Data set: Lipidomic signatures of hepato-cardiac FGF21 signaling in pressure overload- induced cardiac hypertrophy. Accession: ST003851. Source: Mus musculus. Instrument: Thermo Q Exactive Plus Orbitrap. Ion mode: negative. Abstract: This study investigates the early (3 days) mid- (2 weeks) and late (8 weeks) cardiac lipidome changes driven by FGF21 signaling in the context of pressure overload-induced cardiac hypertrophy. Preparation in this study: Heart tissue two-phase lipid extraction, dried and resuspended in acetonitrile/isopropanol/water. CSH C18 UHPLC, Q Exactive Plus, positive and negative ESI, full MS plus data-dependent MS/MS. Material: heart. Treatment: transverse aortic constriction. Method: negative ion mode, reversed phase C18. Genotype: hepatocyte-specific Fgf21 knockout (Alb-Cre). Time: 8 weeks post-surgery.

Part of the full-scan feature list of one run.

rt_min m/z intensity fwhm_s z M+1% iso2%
16.01 190.8583 6.7e5 10 - - -
16.01 247.8922 5.8e5 10 - - -
16.01 216.8796 5.7e5 33 - - -
16.01 207.8777 5.3e5 14 - - -
16.01 182.8606 5.3e5 52 - - -
16.01 209.8491 5.1e5 15 - - -
16.01 200.8580 4.9e5 62 - - -
16.01 192.8554 4.5e5 10 - - -
16.01 197.8513 4.1e5 10 - - -
16.01 206.8500 4.1e5 53 - - -
16.24 325.1848 3.3e6 21 - - -
16.32 195.8100 8.1e5 39 - - -
16.32 199.8042 5.1e5 168 - - -
16.32 176.8584 4.2e5 21 - - -
16.34 179.8591 5.3e5 11 - - -
16.34 210.8479 5.1e5 12 - - -
16.35 197.8071 1.1e6 169 - - -
16.38 177.8589 6.6e5 49 - - -
16.44 729.6162 5.4e5 5 1 52 16
16.45 325.1849 3.1e6 12 - - -
16.45 745.6113 7.5e5 7 1 43 -
16.50 204.9396 6.4e5 32 - - -
16.53 201.9400 4.4e5 120 - - -
16.55 325.1848 3.1e6 7 - - -
16.64 325.1848 2.8e6 3 - - -
16.67 195.8100 7.5e5 140 - - -
16.76 325.1848 3.5e6 9 - - -
16.76 159.8927 5.3e5 27 - - -
16.84 325.1848 3.6e6 6 - - -
16.84 297.1533 1.3e6 183 - - -
16.97 325.1849 3.3e6 13 - - -
17.16 325.1848 3.3e6 3 - - -
17.20 325.1848 3.5e6 3 - - -
17.37 177.8589 6.1e5 103 - - -
17.38 325.1849 3.8e6 12 - - -
17.67 325.1849 3.9e6 17 - - -
18.82 325.1848 6.3e6 75 1 19 2
18.82 297.1533 2.3e6 101 1 17 5
18.82 762.6012 8.0e5 74 1 53 -
18.82 311.1641 6.9e5 86 1 16 30
